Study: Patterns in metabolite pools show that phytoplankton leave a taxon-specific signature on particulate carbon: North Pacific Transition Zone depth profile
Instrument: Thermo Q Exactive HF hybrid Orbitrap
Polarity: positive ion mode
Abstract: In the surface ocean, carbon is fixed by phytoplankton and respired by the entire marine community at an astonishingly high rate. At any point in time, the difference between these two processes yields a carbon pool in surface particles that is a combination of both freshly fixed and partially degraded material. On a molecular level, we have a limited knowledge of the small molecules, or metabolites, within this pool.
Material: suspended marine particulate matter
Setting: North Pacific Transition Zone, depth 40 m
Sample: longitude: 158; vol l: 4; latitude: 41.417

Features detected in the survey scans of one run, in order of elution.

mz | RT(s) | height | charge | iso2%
170.093 | 734 | 1.0e5 | - | -
81.045 | 734 | 1.0e5 | - | -
141.066 | 734 | 1.0e5 | - | -
141.102 | 734 | 1.0e5 | - | -
84.056 | 734 | 1.0e5 | - | -
85.040 | 734 | 9.4e4 | - | -
139.087 | 734 | 9.3e4 | - | -
157.097 | 734 | 9.0e4 | - | -
88.087 | 734 | 8.6e4 | - | -
110.060 | 734 | 8.2e4 | - | -
123.092 | 734 | 8.1e4 | - | -
100.040 | 734 | 7.9e4 | - | -
115.051 | 734 | 7.5e4 | - | -
120.102 | 734 | 7.2e4 | - | -
153.077 | 734 | 7.1e4 | - | -
119.083 | 734 | 6.7e4 | - | -
182.129 | 734 | 6.3e4 | - | -
193.109 | 734 | 5.7e4 | - | -
180.113 | 734 | 5.4e4 | - | -
161.129 | 734 | 5.1e4 | - | -
169.097 | 734 | 5.1e4 | - | -
182.093 | 734 | 4.8e4 | - | -
175.119 | 734 | 4.8e4 | - | -
195.122 | 734 | 4.7e4 | - | -
236.113 | 735 | 5.7e4 | - | -
198.043 | 735 | 4.2e4 | - | -
235.081 | 736 | 1.8e5 | - | -
260.027 | 736 | 1.7e5 | - | -
427.151 | 736 | 1.1e5 | - | -
449.133 | 736 | 8.1e4 | - | -
429.238 | 736 | 7.7e4 | - | -
91.055 | 736 | 6.4e4 | - | -
120.003 | 736 | 5.1e4 | - | -
347.204 | 736 | 5.1e4 | - | -
164.092 | 736 | 5.1e4 | - | -
177.123 | 737 | 3.1e5 | - | -
333.188 | 737 | 6.5e4 | - | -
114.055 | 737 | 4.1e4 | - | -
143.154 | 737 | 4.1e4 | - | -
157.061 | 738 | 1.7e5 | - | -
198.085 | 738 | 1.6e5 | - | -
280.264 | 738 | 8.5e4 | - | -
527.159 | 738 | 6.8e4 | - | -
250.094 | 738 | 5.5e4 | - | -
187.108 | 738 | 5.4e4 | - | -
386.159 | 738 | 4.9e4 | - | -
164.074 | 739 | 2.8e5 | 1 | -
349.124 | 739 | 1.7e5 | - | -
82.946 | 740 | 8.8e4 | - | -
240.132 | 740 | 7.2e4 | - | -
233.124 | 740 | 4.3e4 | - | -
327.045 | 740 | 4.0e4 | - | -
62.982 | 741 | 5.6e4 | - | -
156.984 | 742 | 8.5e4 | - | -
191.139 | 743 | 1.8e5 | - | -
214.943 | 743 | 6.2e4 | - | -
313.996 | 743 | 5.6e4 | - | -
266.106 | 743 | 4.5e4 | - | -
80.948 | 744 | 2.5e5 | - | -
190.071 | 744 | 2.5e5 | - | -
128.954 | 744 | 1.3e5 | - | -
212.053 | 744 | 9.9e4 | - | -
137.984 | 744 | 5.5e4 | - | -
349.995 | 744 | 4.9e4 | - | -
216.940 | 744 | 4.3e4 | - | -
308.001 | 744 | 4.3e4 | - | -
269.035 | 744 | 4.2e4 | - | -
360.151 | 745 | 1.2e5 | - | -
199.044 | 747 | 1.2e5 | - | -
92.071 | 747 | 8.9e4 | - | -
276.119 | 747 | 4.8e4 | - | -
435.105 | 747 | 1.1e5 | - | -
177.062 | 747 | 8.1e4 | - | -
437.101 | 747 | 4.3e4 | - | -
470.117 | 749 | 3.9e4 | - | -
395.161 | 750 | 2.7e5 | 1 | -
166.086 | 750 | 1.9e5 | - | -
281.012 | 750 | 1.5e5 | - | -
125.000 | 750 | 1.5e5 | - | -
257.153 | 750 | 1.4e5 | - | -
351.164 | 750 | 6.8e4 | - | -
192.087 | 750 | 5.2e4 | - | -
185.071 | 750 | 5.2e4 | - | -
118.065 | 751 | 3.3e5 | - | -
276.167 | 751 | 3.2e5 | - | -
262.051 | 751 | 2.5e5 | - | -
312.178 | 751 | 2.1e5 | - | -
120.081 | 751 | 1.3e5 | - | -
202.071 | 751 | 1.2e5 | - | -
86.097 | 751 | 1.1e5 | - | -
367.140 | 751 | 1.0e5 | - | -
560.212 | 751 | 1.0e5 | - | -
148.106 | 751 | 9.8e4 | - | -
156.593 | 751 | 9.6e4 | - | -
371.187 | 751 | 7.5e4 | - | -
202.108 | 751 | 6.6e4 | - | -
246.097 | 751 | 6.1e4 | - | -
587.249 | 751 | 4.6e4 | - | -
376.142 | 752 | 3.2e5 | - | -
393.120 | 752 | 1.4e5 | - | -
